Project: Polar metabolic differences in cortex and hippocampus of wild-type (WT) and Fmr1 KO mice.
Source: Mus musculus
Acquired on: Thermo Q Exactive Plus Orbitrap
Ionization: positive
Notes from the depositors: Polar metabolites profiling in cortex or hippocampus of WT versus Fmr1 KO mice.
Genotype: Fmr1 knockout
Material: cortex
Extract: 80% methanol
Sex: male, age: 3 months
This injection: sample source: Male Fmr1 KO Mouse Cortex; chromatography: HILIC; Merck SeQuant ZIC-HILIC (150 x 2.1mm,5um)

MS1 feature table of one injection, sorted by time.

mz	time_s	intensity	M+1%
212.087	290	1.2e5	-
144.081	290	8.4e4	-
261.121	290	7.5e4	-
168.032	290	6.6e4	-
479.051	290	6.4e4	-
368.142	290	6.3e4	-
121.065	290	5.9e4	-
209.069	290	5.9e4	-
166.098	290	5.8e4	-
199.169	290	5.8e4	-
115.073	290	4.3e4	-
144.065	292	4.7e5	-
131.049	292	4.4e5	-
107.049	292	2.8e5	-
298.114	292	2.1e5	-
181.053	292	1.5e5	-
215.048	292	1.2e5	-
93.070	292	1.1e5	-
613.201	292	1.0e5	-
190.086	292	9.3e4	-
449.009	292	8.8e4	-
734.567	292	8.8e4	-
102.047	292	7.7e4	-
204.087	292	6.9e4	-
404.217	292	6.3e4	-
119.073	292	6.2e4	-
279.080	292	5.4e4	-
283.032	292	5.1e4	-
149.060	293	4.5e5	13
120.077	293	2.3e5	-
132.066	293	2.3e5	-
126.022	293	1.4e5	-
255.145	293	9.4e4	-
156.077	293	7.6e4	-
200.092	293	7.5e4	-
346.160	293	6.8e4	-
163.042	293	6.7e4	-
760.584	293	6.2e4	-
462.218	293	5.5e4	-
96.008	293	5.0e4	-
284.196	295	2.1e5	-
193.095	295	2.0e5	-
308.091	295	1.9e5	-
456.065	295	1.8e5	-
227.970	295	1.3e5	-
121.078	295	1.2e5	-
271.143	295	1.1e5	-
167.083	295	1.1e5	-
120.089	295	9.3e4	-
105.070	295	8.3e4	-
120.095	295	7.0e4	-
245.059	295	6.8e4	-
330.073	295	6.4e4	-
226.024	295	6.3e4	-
192.102	295	5.6e4	-
374.105	295	5.3e4	-
297.242	295	5.0e4	-
267.058	296	3.8e5	14
533.109	296	1.2e5	-
190.014	296	1.1e5	-
119.069	296	8.6e4	-
178.035	296	8.2e4	-
283.128	296	7.9e4	-
175.108	296	7.6e4	-
182.048	296	7.6e4	-
244.063	296	5.1e4	-
301.139	297	1.3e5	-
231.170	297	1.1e5	-
478.146	297	9.6e4	-
98.072	297	8.2e4	-
269.074	297	7.5e4	-
76.076	297	5.5e4	-
122.081	299	3.1e5	-
181.036	299	2.6e5	-
468.065	299	2.4e5	-
245.076	299	1.9e5	-
239.970	299	9.8e4	-
371.032	299	9.0e4	-
383.130	299	7.4e4	-
175.131	299	5.0e4	-
302.124	300	3.6e5	-
202.014	300	2.7e5	-
223.996	300	1.5e5	-
283.140	300	1.4e5	-
887.942	300	9.3e4	-
305.014	300	7.7e4	-
286.237	300	6.3e4	-
183.149	300	5.8e4	-
148.100	302	2.8e5	-
182.028	302	2.1e5	-
289.040	302	1.7e5	-
246.145	302	7.5e4	-
956.088	302	6.6e4	-
183.101	302	5.8e4	-
381.212	302	5.8e4	-
115.095	302	5.5e4	-
112.076	303	1.2e5	-
182.165	305	2.4e5	-
884.799	305	2.0e5	-
148.090	305	1.3e5	-
117.139	305	1.2e5	-
152.038	305	1.0e5	-
189.073	305	8.2e4	-
156.138	305	6.9e4	-
100.112	306	5.7e5	-
279.093	306	4.5e5	-
114.055	306	4.5e5	-
159.100	306	2.5e5	-
243.185	306	2.0e5	-
137.107	306	1.7e5	-
143.118	306	1.4e5	-
148.103	306	1.3e5	-
401.250	306	1.1e5	-
203.103	306	9.5e4	-
952.861	306	8.0e4	-
241.179	306	6.6e4	-
139.098	308	3.9e5	-
137.097	308	1.1e5	-
120.066	308	1.0e5	-
952.629	308	9.9e4	-
148.060	308	8.8e4	-
256.263	308	8.6e4	-
137.053	309	4.1e5	-
137.061	309	2.9e5	-
129.102	309	2.6e5	-
952.785	309	1.6e5	-
137.035	309	1.5e5	-
137.057	309	1.5e5	-
140.071	309	1.5e5	-
118.082	309	7.3e4	-
188.092	309	7.2e4	-
193.122	309	6.9e4	-
148.077	309	5.9e4	-
136.085	309	5.5e4	-
137.063	310	3.0e5	-
137.037	310	2.7e5	-
137.028	310	2.4e5	-
137.030	310	1.8e5	-
183.185	310	1.7e5	-
156.158	310	1.6e5	-
120.102	310	1.6e5	-
148.092	310	1.3e5	-
204.153	310	1.1e5	-
250.080	310	1.1e5	-
362.085	310	9.7e4	-
269.124	310	9.1e4	-
232.064	310	8.6e4	-
224.114	310	8.6e4	-
364.136	310	8.5e4	-
316.284	310	8.1e4	-
172.133	310	8.0e4	-
154.086	310	7.4e4	-
214.053	310	5.9e4	-
110.035	312	4.0e5	-
228.098	312	3.5e5	-
84.081	312	3.4e5	-
127.123	312	2.1e5	-
129.139	312	1.6e5	-
176.005	312	1.3e5	-
455.188	312	1.0e5	-
330.059	312	8.8e4	-
82.014	312	8.1e4	-
141.091	312	5.8e4	-
122.071	312	5.6e4	-
97.992	312	5.6e4	-
119.035	313	4.7e5	-
296.069	313	1.6e5	-
160.025	313	1.5e5	-
94.040	313	1.4e5	-
164.037	313	1.0e5	-
120.019	313	6.9e4	-
273.084	315	2.0e5	-
240.109	315	1.7e5	-
146.027	315	7.8e4	-
107.071	315	6.7e4	-
689.158	315	5.4e4	-
210.112	315	5.1e4	-
169.097	316	3.5e5	-
152.071	316	3.0e5	-
205.120	316	2.7e5	-
137.065	316	1.8e5	-
177.000	316	1.5e5	-
652.341	316	1.4e5	-
137.033	316	1.2e5	-
136.994	316	1.2e5	-
183.107	316	1.1e5	-
128.954	316	8.2e4	-
162.080	316	7.3e4	-
284.135	318	3.0e5	-
174.076	318	2.2e5	-
181.010	318	2.0e5	-
134.060	318	7.2e4	-
172.146	318	5.9e4	-
310.176	318	5.2e4	-
268.140	319	5.8e5	17
192.060	319	1.0e5	-
243.170	320	3.6e5	-
279.093	320	3.2e5	-
102.128	320	1.6e5	-
243.185	320	1.3e5	-
258.108	320	8.0e4	-
209.092	320	6.8e4	-
167.081	320	6.5e4	-
98.072	320	6.1e4	-
297.242	320	5.8e4	-
156.149	320	4.9e4	-
184.081	322	2.3e5	-
176.066	322	1.3e5	-
143.118	322	1.2e5	-
159.075	322	7.1e4	-
130.123	322	7.1e4	-
136.085	322	4.6e4	-
241.079	323	2.0e5	-
206.040	323	6.8e4	-
952.631	325	1.3e5	-
183.168	325	4.6e4	-
204.104	326	2.1e5	-
688.155	326	1.8e5	-
204.144	326	1.7e5	-
204.028	326	1.4e5	-
86.032	326	9.6e4	-
359.103	326	6.3e4	-
191.164	326	5.8e4	-
822.557	328	8.4e4	-
196.181	328	6.3e4	-
204.093	329	2.8e5	-
208.133	329	7.3e4	-
443.081	329	6.5e4	-
183.149	329	5.7e4	-
124.036	329	5.2e4	-
147.065	330	8.7e4	-
232.191	330	6.5e4	-
157.097	330	4.4e4	-
204.110	332	5.4e5	19
121.072	332	1.3e5	-
271.143	332	5.9e4	-
119.092	332	4.4e4	-
84.045	333	5.0e5	-
76.076	333	3.8e5	-
328.096	333	2.1e5	-
118.082	335	1.8e5	-
207.130	335	1.6e5	-
321.202	335	1.1e5	-
105.074	335	8.7e4	-
407.238	335	7.2e4	-
104.107	336	5.2e5	-
172.112	336	2.5e5	-
159.100	336	2.4e5	-
503.161	336	5.9e4	-
204.148	338	2.1e5	-
509.160	338	8.8e4	-
143.154	339	9.3e4	-
561.156	340	4.4e5	-
204.138	340	4.0e5	-
382.146	340	2.8e5	-
749.994	340	2.1e5	-
430.156	340	1.1e5	-
502.157	342	3.0e5	-
137.061	342	2.7e5	-
110.071	342	1.3e5	-
233.113	342	1.1e5	-
118.099	342	9.0e4	-
146.980	343	3.0e5	-
714.280	343	2.8e5	-
106.087	343	1.6e5	-
118.075	343	1.4e5	-
577.124	343	1.2e5	-
198.087	345	5.7e5	13
218.139	345	3.7e5	-
137.034	345	3.1e5	-
114.111	345	2.0e5	-
152.057	345	1.8e5	-
275.160	345	1.3e5	-
142.122	345	1.1e5	-
119.093	345	8.5e4	-
277.199	345	7.9e4	-
202.071	345	7.4e4	-
652.300	346	2.8e5	-
212.091	346	2.6e5	-
372.151	346	2.3e5	-
652.342	346	1.8e5	-
581.132	346	1.2e5	-
174.112	346	1.1e5	-
359.103	346	1.1e5	-
156.077	346	8.8e4	-
328.136	348	4.2e5	16
239.106	348	2.5e5	-
94.040	348	1.8e5	-
373.061	348	1.7e5	-
545.154	348	1.5e5	-
134.118	348	8.2e4	-
270.085	349	2.6e5	-
184.064	349	2.4e5	-
120.019	349	1.3e5	-
284.961	349	1.0e5	-
188.092	349	8.5e4	-
113.110	349	7.7e4	-
137.054	350	3.3e5	-
137.036	350	3.0e5	-
137.057	350	2.9e5	-
137.097	350	2.1e5	-
119.083	350	2.0e5	-
274.092	350	1.5e5	-
235.165	350	1.3e5	-
567.136	350	1.3e5	-
269.103	350	1.1e5	-
85.048	350	1.0e5	-
140.011	350	6.5e4	-
119.086	352	5.2e5	-
166.086	352	5.2e5	-
239.139	352	4.9e5	16
194.085	352	4.0e5	-
127.073	352	4.0e5	-
342.177	352	3.2e5	-
279.093	352	2.6e5	-
87.027	352	2.5e5	-
137.034	352	2.3e5	-
417.376	352	1.4e5	-
327.141	352	1.4e5	-
368.192	352	1.0e5	-
143.118	352	8.8e4	-
117.102	352	8.5e4	-
130.123	352	7.3e4	-
576.127	353	2.7e5	-
271.093	353	2.1e5	-
118.092	353	1.9e5	-
731.163	353	1.6e5	-
822.806	353	1.3e5	-
175.071	355	4.8e5	-
102.055	355	4.4e5	-
309.041	355	4.1e5	-
681.812	355	2.0e5	-
731.386	355	1.6e5	-
144.138	355	1.3e5	-
443.151	355	1.1e5	-
150.065	355	9.9e4	-
314.170	355	8.6e4	-
308.047	356	5.3e5	-
126.066	356	4.2e5	-
313.052	356	2.0e5	-
112.095	356	1.6e5	-
168.069	356	1.5e5	-
625.287	356	1.4e5	-
167.154	356	1.2e5	-
115.087	356	1.2e5	-
156.158	356	1.0e5	-
118.065	358	3.4e5	-
144.081	358	2.5e5	-
147.076	358	2.1e5	-
625.204	358	1.8e5	-
98.097	358	1.8e5	-
357.187	358	1.3e5	-
151.058	358	9.9e4	-
158.165	358	9.5e4	-
315.166	358	6.5e4	-
146.060	359	5.5e5	-
258.108	359	2.4e5	-
143.082	359	1.5e5	-
731.608	359	1.4e5	-
176.128	359	1.1e5	-
251.070	359	1.0e5	-
172.170	359	8.6e4	-
110.072	359	8.5e4	-
292.066	359	8.0e4	-
479.149	361	3.1e5	-
132.081	361	2.2e5	-
124.059	361	1.7e5	-
170.060	361	1.3e5	-
625.079	361	1.1e5	-
213.160	361	9.6e4	-
246.108	361	8.7e4	-
129.066	362	5.5e5	-
681.949	362	3.0e5	-
284.160	362	1.7e5	-
731.053	362	1.6e5	-
293.075	362	1.5e5	-
227.043	362	1.2e5	-
213.094	362	1.1e5	-
180.052	362	9.5e4	-
822.308	362	9.0e4	-
279.101	362	6.9e4	-
159.092	363	2.9e5	-
822.558	363	2.2e5	-
227.079	363	2.2e5	-
731.274	363	1.6e5	-
249.061	363	1.0e5	-
193.134	363	9.4e4	-
234.145	365	2.6e5	-
740.990	365	1.8e5	-
194.102	365	8.2e4	-
158.027	365	6.9e4	-
190.084	365	6.4e4	-
534.155	366	3.4e5	23
156.065	366	2.3e5	-
652.169	366	1.5e5	-
223.012	366	1.2e5	-
367.143	368	2.6e5	-
740.836	368	1.5e5	-
280.162	368	1.1e5	-
231.000	368	1.1e5	-
